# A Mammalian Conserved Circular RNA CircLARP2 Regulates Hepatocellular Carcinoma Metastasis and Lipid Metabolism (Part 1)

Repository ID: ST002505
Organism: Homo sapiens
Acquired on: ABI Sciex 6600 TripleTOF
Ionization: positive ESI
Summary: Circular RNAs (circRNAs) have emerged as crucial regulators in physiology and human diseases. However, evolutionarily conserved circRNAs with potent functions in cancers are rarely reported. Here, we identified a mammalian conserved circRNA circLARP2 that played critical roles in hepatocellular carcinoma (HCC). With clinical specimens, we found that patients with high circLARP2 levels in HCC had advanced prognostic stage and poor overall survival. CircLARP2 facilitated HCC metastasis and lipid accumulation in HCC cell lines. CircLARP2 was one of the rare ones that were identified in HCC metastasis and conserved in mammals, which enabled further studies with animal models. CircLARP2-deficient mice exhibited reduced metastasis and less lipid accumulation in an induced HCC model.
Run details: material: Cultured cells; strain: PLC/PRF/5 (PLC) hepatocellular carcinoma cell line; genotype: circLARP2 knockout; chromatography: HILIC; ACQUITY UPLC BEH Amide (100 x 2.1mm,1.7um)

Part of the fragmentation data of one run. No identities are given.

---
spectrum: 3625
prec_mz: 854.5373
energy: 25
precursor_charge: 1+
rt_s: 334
moz: [184.073,222.089,86.096,282.110]
abundance: [100,8,5,3]

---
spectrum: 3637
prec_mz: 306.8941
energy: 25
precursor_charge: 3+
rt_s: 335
moz: [90.977,238.907,289.178,158.964,216.899,260.889,213.816,271.168]
abundance: [100,22,9,8,8,8,3,2]

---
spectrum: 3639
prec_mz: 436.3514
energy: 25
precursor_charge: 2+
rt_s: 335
moz: [220.934,288.921,90.977,149.023,436.354,300.893,80.948,214.608,418.330,82.945,419.334,519.203,149.465,164.921]
abundance: [100,80,45,16,12,7,7,6,5,4,4,4,4,3]

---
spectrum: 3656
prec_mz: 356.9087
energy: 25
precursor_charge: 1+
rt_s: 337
moz: [220.934,90.977,288.921,158.964,80.948,328.861,226.951,261.961]
abundance: [100,61,44,3,3,3,2,2]

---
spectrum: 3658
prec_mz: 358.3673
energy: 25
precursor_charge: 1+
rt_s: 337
moz: [358.367,90.977,298.877,220.935,168.963,298.920,80.948,221.939,161.018,116.053,316.891,290.008,330.895,290.977]
abundance: [100,7,4,3,2,2,1,1,1,1,1,1,1,1]

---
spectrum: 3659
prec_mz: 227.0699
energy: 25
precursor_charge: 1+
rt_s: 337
moz: [90.977,158.964,84.960,143.997,125.986,163.027,102.970,167.012,125.096,162.007,191.106]
abundance: [100,17,17,14,8,4,3,3,2,2,2]

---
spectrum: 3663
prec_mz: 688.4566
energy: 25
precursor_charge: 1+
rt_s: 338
moz: [184.072,89.060,288.921,90.977,324.893,133.087,218.066,472.038,264.103,424.830,262.925,170.888,182.812]
abundance: [100,99,98,97,83,73,69,56,54,54,53,50,45]

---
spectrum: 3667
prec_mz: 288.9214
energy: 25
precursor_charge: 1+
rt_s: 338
moz: [90.977,220.934]
abundance: [100,57]

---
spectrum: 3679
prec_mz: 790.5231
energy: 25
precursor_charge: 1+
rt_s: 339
moz: [184.073,133.101,337.165,171.101,153.090,219.174,375.216,745.467,147.080,790.516,149.060,393.229,86.097,90.977]
abundance: [100,33,16,15,13,8,7,7,5,5,5,5,4,4]

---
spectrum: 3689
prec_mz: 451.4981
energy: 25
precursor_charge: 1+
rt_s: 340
moz: [451.498,90.977,163.133,145.122,317.195,89.060]
abundance: [100,1,1,1,1,1]

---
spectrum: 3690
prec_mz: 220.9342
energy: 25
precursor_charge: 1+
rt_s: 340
moz: [90.977]
abundance: [100]

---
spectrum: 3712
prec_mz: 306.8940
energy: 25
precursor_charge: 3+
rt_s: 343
moz: [90.977,238.907,158.964,289.179,216.899,260.888,271.168,275.201]
abundance: [100,20,9,9,9,7,2,2]

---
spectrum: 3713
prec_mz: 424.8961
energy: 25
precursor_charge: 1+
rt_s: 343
moz: [220.934,288.922,90.977,80.948,95.086,158.964,328.862,356.846,213.835,213.813,89.060,109.101]
abundance: [100,67,54,5,4,3,3,3,3,3,2,2]

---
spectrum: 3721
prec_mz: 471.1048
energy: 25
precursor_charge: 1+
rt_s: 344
moz: [471.105,172.115,116.053,282.279,220.934,90.977,286.035,288.921,128.144,80.948,334.915,282.904,262.922,214.216]
abundance: [100,34,16,11,9,8,8,6,5,4,3,2,2,2]

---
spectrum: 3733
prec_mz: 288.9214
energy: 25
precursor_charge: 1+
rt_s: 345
moz: [90.977,220.934]
abundance: [100,59]

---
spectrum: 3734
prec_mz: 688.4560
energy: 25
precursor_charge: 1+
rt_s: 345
moz: [288.923,89.060,133.086,90.977,184.073,362.029,105.070,431.080,233.165,206.918]
abundance: [100,70,54,53,43,40,32,32,31,31]

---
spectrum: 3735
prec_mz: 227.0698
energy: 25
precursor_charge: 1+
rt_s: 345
moz: [90.977,158.964,84.960,143.997,125.986,163.027,167.013,102.971,125.096]
abundance: [100,18,17,13,9,3,3,3,2]

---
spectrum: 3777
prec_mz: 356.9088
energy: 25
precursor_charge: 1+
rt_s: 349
moz: [220.934,90.977,288.921,158.963,80.948,226.951,288.958]
abundance: [100,60,44,4,3,3,2]

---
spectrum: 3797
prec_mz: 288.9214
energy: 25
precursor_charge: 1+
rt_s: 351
moz: [90.977,220.934]
abundance: [100,60]

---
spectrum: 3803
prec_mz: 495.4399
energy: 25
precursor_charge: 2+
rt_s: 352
moz: [495.439,439.202,336.802,95.086,318.790,477.477,383.139,109.102,90.977,436.893,81.070,85.102,395.850,83.086]
abundance: [100,36,27,21,20,16,15,13,11,10,9,9,9,9]

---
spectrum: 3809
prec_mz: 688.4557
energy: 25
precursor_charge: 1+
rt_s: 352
moz: [288.921,133.101,89.060,361.029,133.086,90.977,640.763,220.936,262.925,77.083,194.140,81.970,352.943]
abundance: [100,92,78,68,60,56,52,49,44,39,38,37,36]

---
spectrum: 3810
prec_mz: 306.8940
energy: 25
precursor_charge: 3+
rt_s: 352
moz: [90.977,238.907,158.964,216.899,289.178,260.889,275.200]
abundance: [100,20,10,8,7,7,2]

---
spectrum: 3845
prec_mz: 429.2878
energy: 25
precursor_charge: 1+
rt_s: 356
moz: [383.282,429.289,401.293,327.257,338.341,359.030,90.977,424.308,220.935,98.975,80.948,387.844,167.056,91.058]
abundance: [100,72,18,15,14,11,10,9,6,4,4,3,3,3]

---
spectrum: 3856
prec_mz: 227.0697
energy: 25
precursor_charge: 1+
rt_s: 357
moz: [90.977,84.960,158.964,143.997,125.986,163.028,167.012,125.096,102.970]
abundance: [100,18,18,14,8,4,3,2,2]

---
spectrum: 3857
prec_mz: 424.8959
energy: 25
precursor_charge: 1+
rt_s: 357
moz: [220.934,288.921,90.977,213.833,356.846,95.086,80.948,383.284,226.952,158.964,81.070,85.065,123.117,384.287]
abundance: [100,70,55,5,5,5,3,3,3,3,2,2,2,2]

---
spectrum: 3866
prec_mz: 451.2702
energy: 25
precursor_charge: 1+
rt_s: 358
moz: [451.270,90.977,80.948,124.952,246.943,85.028,383.281,324.893,142.962]
abundance: [100,3,2,2,1,1,1,1,1]

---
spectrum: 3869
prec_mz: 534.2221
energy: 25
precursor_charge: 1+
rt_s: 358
moz: [461.193,90.977,221.919,262.922,534.219,80.948,208.912,191.910,330.843,214.798,330.909,398.831,350.891,194.935]
abundance: [100,96,45,20,8,5,4,4,4,4,3,3,3,2]

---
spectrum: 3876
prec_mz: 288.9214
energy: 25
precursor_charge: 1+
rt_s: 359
moz: [90.977,220.934]
abundance: [100,59]

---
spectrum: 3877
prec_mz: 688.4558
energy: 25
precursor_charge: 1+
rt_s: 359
moz: [552.341,133.102,89.060,133.086,280.898,184.073,288.921,628.426,361.026,90.977,104.108,621.181,502.916,612.221]
abundance: [100,83,81,74,67,65,62,58,52,50,50,47,47,47]

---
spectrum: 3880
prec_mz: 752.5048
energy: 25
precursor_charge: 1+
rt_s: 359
moz: [184.073,222.089,86.097,522.316,354.130,350.892,288.922,453.356,341.121,461.190]
abundance: [100,8,5,3,3,2,2,2,2,2]

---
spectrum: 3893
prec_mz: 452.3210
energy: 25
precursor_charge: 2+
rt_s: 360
moz: [163.132,145.122,317.195,90.977,217.107,155.070,255.158,89.060,239.149,316.868,80.948,214.201,273.169,157.085]
abundance: [100,88,83,42,39,37,36,35,29,25,17,16,16,15]

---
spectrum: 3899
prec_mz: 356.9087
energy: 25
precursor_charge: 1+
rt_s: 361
moz: [220.934,90.977,288.921,158.964,80.948,226.952]
abundance: [100,58,46,4,2,2]

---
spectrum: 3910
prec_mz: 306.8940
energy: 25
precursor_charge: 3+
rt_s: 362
moz: [90.977,238.907,158.964,289.178,216.899,260.888,275.200]
abundance: [100,22,10,9,9,7,3]

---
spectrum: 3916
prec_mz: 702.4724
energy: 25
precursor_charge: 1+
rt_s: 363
moz: [88.112,656.351,184.072,355.069,133.085,288.921,89.060,90.977,223.063,350.892,299.063,418.880]
abundance: [100,14,8,6,5,4,4,3,3,3,2,2]

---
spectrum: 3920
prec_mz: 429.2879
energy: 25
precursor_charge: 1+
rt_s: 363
moz: [383.282,429.290,338.341,359.028,327.256,401.293,90.977,424.307,220.935,80.948,91.058,387.846,345.267,301.807]
abundance: [100,69,27,23,20,20,15,11,8,8,6,5,5,4]

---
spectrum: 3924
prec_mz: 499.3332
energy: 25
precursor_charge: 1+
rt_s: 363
moz: [443.270,499.332,387.207,90.977,226.951,158.964,362.865,294.879,282.905,220.935,441.246,80.948,215.001,288.921]
abundance: [100,28,20,15,11,6,6,5,4,3,3,3,3,3]

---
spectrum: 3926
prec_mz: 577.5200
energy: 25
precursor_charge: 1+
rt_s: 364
moz: [577.514,95.086,81.070,109.101,83.086,97.102,85.102,265.252,121.101,239.236,123.116,90.977,288.921,111.117]
abundance: [100,23,15,14,13,11,10,9,8,7,6,5,4,4]

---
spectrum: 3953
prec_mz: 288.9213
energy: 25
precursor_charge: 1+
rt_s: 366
moz: [90.977,220.934]
abundance: [100,60]

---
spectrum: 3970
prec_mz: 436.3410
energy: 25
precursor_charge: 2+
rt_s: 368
moz: [220.934,288.921,90.977,149.023,394.299,350.891,282.904,167.034,408.273,395.262,80.948,107.967,82.945,195.123]
abundance: [100,83,57,38,14,14,12,12,10,10,8,8,6,6]

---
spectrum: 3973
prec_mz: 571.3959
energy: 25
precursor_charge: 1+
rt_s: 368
moz: [571.396,350.892,90.977,133.085,487.807,288.921,80.948,89.060,428.385,220.934,509.988]
abundance: [100,2,2,1,1,1,1,1,1,1,1]

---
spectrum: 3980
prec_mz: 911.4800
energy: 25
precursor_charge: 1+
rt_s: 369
moz: [509.203,911.480,527.217,214.819]
abundance: [100,68,4,3]

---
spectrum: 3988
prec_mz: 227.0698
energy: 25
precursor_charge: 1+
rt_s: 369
moz: [90.977,158.964,84.960,143.997,125.986,163.027,167.012,125.096,102.970,191.107]
abundance: [100,17,17,14,8,4,3,3,3,2]

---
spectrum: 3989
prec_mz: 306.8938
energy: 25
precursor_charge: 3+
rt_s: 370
moz: [90.977,238.907,289.180,216.899,158.964,260.889,271.168]
abundance: [100,19,10,9,8,6,2]

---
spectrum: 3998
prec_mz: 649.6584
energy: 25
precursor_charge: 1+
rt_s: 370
moz: [312.325,338.341,184.073,321.315,303.303,185.076,214.103,97.102,95.086,186.078,90.976,83.086,111.117,125.132]
abundance: [100,41,32,13,8,8,7,3,3,3,3,3,3,2]

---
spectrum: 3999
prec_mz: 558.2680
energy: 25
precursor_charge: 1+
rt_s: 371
moz: [220.934,90.977,360.323,140.143,419.385,256.264,512.263,80.948,238.946,324.892,422.291,261.960]
abundance: [100,85,40,12,5,3,3,3,3,3,2,2]

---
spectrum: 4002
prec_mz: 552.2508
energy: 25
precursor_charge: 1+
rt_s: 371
moz: [232.928,524.256,250.938,214.917,255.943,496.269,552.248,506.247,274.974,89.060,90.977,273.954,104.107,133.086]
abundance: [100,77,59,24,14,14,8,8,6,5,5,5,4,4]

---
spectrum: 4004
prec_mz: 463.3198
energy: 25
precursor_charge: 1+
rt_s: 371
moz: [422.293,394.298,376.288,463.318,417.315]
abundance: [100,47,18,7,3]

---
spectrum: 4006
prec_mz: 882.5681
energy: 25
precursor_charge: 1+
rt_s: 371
moz: [184.073,222.088,86.097,354.129]
abundance: [100,7,4,2]

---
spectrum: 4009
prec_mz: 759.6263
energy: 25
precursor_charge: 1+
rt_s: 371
moz: [422.293,394.298,376.288,463.320,482.351,184.073]
abundance: [100,23,9,7,3,3]

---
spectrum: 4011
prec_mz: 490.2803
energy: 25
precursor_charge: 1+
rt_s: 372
moz: [360.323,170.957,152.947]
abundance: [100,3,2]

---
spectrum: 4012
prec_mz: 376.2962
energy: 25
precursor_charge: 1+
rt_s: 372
moz: [320.148,90.977,264.087,263.083,319.145,308.915,374.274,80.948,334.916,182.882,220.935]
abundance: [100,82,31,29,22,13,11,9,8,8,7]

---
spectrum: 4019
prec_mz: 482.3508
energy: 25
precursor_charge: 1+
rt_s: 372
moz: [422.293,394.299,381.800,360.323,363.789,376.288,441.295,463.318,283.176,336.802,90.977,133.086,89.060,288.922]
abundance: [100,39,21,19,15,14,7,6,6,5,5,5,5,4]

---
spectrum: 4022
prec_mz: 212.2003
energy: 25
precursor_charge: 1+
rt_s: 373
moz: [212.199,177.163,195.174,97.101,83.086,121.101,114.091,95.086,111.117,128.107,167.154,100.076,81.070,125.096]
abundance: [100,40,29,15,11,10,9,9,8,7,7,7,6,6]

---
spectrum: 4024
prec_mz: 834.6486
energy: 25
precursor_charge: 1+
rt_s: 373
moz: [184.073,391.253,409.263,423.242,437.217,410.270,469.319,405.232,728.578,438.270,360.323,497.241,496.236,393.269]
abundance: [100,74,69,47,19,17,16,11,11,10,9,8,8,7]

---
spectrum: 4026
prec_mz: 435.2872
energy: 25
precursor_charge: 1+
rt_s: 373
moz: [394.259,296.152,188.021,184.026,254.105,240.089,202.037,198.042,310.166,282.136,90.977,435.286,226.073,220.935]
abundance: [100,16,16,15,13,12,12,11,11,10,10,9,8,7]

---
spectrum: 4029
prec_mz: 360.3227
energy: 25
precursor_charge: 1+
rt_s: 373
moz: [360.323]
abundance: [100]

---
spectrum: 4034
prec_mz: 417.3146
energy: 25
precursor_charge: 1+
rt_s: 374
moz: [394.298,376.288,417.314,412.309,361.191]
abundance: [100,38,9,2,2]

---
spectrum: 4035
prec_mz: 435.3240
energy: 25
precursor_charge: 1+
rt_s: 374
moz: [394.259,296.151,184.027,188.021,198.042,254.104,240.089,90.977,202.037,310.168,282.135,174.005,212.058,172.026]
abundance: [100,17,17,16,13,13,12,12,11,10,10,8,8,7]

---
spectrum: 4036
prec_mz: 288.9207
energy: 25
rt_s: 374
moz: [90.977,220.934]
abundance: [100,60]

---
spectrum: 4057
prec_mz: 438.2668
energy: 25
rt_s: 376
moz: [410.271,392.262,408.255,90.977,220.934,397.258,239.149,438.261,288.920,89.060,133.086]
abundance: [100,8,7,7,6,5,5,4,3,3,2]

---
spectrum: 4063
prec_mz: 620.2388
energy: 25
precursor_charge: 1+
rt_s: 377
moz: [282.904,300.915,184.073,360.320,323.930,342.963,90.977,80.948,578.306,288.919,476.236,232.928,247.143,574.231]
abundance: [100,29,24,20,13,10,7,5,5,5,5,5,4,4]

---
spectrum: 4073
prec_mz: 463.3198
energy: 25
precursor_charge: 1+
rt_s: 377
moz: [422.293,394.298,376.288,463.318,417.314]
abundance: [100,47,19,7,3]

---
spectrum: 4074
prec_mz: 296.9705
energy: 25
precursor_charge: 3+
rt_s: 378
moz: [279.231,232.928,250.938,90.977,256.263,80.948,261.221,214.917,95.086,251.236,169.159,243.210,255.944,109.101]
abundance: [100,62,37,32,31,28,15,14,13,12,10,10,10,9]

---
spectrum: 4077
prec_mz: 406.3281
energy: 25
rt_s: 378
moz: [406.325,360.322,378.320,396.331,90.977,80.948,214.101]
abundance: [100,66,19,18,6,2,2]

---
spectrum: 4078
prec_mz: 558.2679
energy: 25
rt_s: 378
moz: [220.934,90.977,360.322,284.098,257.111,213.917,512.264,156.139,301.291,80.948,422.292,89.061,256.262]
abundance: [100,85,40,6,6,5,4,3,3,3,2,2,2]

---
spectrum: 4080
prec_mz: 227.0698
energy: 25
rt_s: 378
moz: [90.977,84.960,158.964,143.997,125.986,163.027,167.012,125.096,102.971,189.111,184.099,186.043]
abundance: [100,20,17,14,10,4,3,3,3,2,2,2]

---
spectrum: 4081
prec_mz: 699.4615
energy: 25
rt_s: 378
moz: [211.086,183.091,253.133,184.073,227.154,361.327,429.325,362.328,210.078,360.324,437.232,563.158,185.107]
abundance: [100,41,39,16,10,8,6,4,4,4,3,3,2]

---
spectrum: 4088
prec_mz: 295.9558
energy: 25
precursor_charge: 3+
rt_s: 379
moz: [90.977,279.269,261.256,228.037,278.219,279.232,97.101,80.948,83.086,168.964,95.086,123.117,111.117,214.119]
abundance: [100,9,8,6,5,4,3,3,3,3,3,2,2,2]

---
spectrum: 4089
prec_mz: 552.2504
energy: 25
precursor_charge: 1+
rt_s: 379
moz: [232.928,524.257,250.938,496.267,214.917,255.944,440.205,552.248,506.248,274.975,292.984,90.977,262.922,301.810]
abundance: [100,84,62,26,23,16,12,8,8,6,5,5,5,4]

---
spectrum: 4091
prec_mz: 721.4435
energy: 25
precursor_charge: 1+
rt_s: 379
moz: [721.442,419.222,184.073,293.125,429.325,376.167,377.174,208.087,185.076,183.092,86.096,597.476,88.103,520.126]
abundance: [100,78,23,19,17,14,9,4,3,2,2,2,2,2]

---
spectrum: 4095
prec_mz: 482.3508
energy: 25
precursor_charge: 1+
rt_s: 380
moz: [422.294,381.800,363.789,394.300,441.295,283.175,336.803,288.921,360.324,318.792,89.060,133.085,90.977,376.289]
abundance: [100,78,64,40,32,21,20,20,19,16,16,15,15,15]

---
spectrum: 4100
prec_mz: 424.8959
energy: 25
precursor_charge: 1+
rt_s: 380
moz: [220.934,288.921,90.977,213.902,95.086,356.848,226.952,133.087,80.948,239.148,158.965,213.877,109.101,396.306]
abundance: [100,72,52,6,4,3,3,3,3,3,3,3,3,3]

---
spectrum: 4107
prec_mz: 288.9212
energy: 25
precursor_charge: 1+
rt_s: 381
moz: [90.977,220.934]
abundance: [100,58]

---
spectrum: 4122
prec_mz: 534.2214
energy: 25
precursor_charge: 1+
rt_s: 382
moz: [90.977,329.242,262.922,534.216,330.909,264.267,301.853,256.263,475.175,80.948,330.844,278.244]
abundance: [100,18,13,9,4,4,3,3,3,2,2,2]

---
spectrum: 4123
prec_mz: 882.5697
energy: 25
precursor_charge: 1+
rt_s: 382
moz: [184.073,222.089,86.097,354.131,282.110]
abundance: [100,8,6,2,2]

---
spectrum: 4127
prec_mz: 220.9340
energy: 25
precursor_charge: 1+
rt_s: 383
moz: [90.977]
abundance: [100]

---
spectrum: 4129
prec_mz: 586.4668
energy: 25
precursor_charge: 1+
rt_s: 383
moz: [586.466,284.294]
abundance: [100,34]

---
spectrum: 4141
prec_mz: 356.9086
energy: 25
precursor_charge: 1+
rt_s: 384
moz: [220.934,90.977,288.921,158.964,287.006]
abundance: [100,61,44,4,2]

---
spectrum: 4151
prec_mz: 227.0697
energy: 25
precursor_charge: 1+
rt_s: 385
moz: [90.977,158.964,84.960,143.996,125.986,163.027,167.012,102.971,125.096]
abundance: [100,16,15,12,7,4,2,2,2]

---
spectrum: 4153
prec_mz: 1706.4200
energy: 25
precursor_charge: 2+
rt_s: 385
moz: [437.227,550.310,621.346,734.424,756.356,324.143,591.293,364.233,916.510,1028.558,216.848,520.260,320.163,600.345]
abundance: [100,70,67,50,47,47,47,45,41,41,40,38,37,36]

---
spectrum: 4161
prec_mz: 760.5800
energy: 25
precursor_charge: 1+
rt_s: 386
moz: [184.073,760.578,86.097]
abundance: [100,7,3]

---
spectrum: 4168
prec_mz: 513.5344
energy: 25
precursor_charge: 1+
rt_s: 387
moz: [284.294,256.263,513.534,457.285]
abundance: [100,100,48,3]

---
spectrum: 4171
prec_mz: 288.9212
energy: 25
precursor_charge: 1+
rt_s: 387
moz: [90.977,220.934]
abundance: [100,58]

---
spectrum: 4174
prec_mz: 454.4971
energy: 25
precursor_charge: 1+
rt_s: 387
moz: [454.498,230.247,258.279,413.265,90.977,286.311,95.086,336.886,202.217,212.238,214.933,214.952,436.333,358.890]
abundance: [100,16,14,13,8,3,3,2,2,2,2,2,1,1]

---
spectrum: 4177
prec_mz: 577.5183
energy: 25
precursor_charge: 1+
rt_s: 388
moz: [577.515,95.086,81.070,83.086,109.101,97.101,85.102,265.250,239.236,135.116,121.101,123.117,90.977,111.117]
abundance: [100,21,13,13,12,9,8,7,7,7,7,6,5,4]

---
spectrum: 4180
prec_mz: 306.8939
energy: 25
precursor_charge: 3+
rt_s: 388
moz: [90.977,238.906,289.180,260.889,216.899,158.963,271.169,289.214]
abundance: [100,22,10,8,8,7,2,2]

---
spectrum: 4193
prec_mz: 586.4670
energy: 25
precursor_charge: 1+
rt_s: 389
moz: [586.466,284.294]
abundance: [100,37]

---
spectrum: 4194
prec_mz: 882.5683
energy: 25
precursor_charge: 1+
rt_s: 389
moz: [184.073,222.088,86.097]
abundance: [100,7,4]

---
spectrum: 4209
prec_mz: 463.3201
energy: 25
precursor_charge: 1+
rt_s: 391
moz: [422.293,394.299,376.288,381.799,90.977,363.787,128.953,80.948,417.312,463.314,366.922,404.815,217.007,280.889]
abundance: [100,44,15,11,11,9,7,5,4,3,3,3,3,3]

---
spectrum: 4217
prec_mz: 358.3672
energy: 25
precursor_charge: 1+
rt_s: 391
moz: [358.367,90.977,298.876,168.963,220.934,221.938,80.948,161.018,289.925,298.917,340.357,116.052,107.967,290.973]
abundance: [100,4,4,2,2,1,1,1,1,1,1,1,1,1]

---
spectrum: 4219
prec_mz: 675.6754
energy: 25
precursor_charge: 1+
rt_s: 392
moz: [184.073,185.077,338.341,186.078,321.314,303.304,86.097,163.112]
abundance: [100,28,21,12,5,3,3,2]
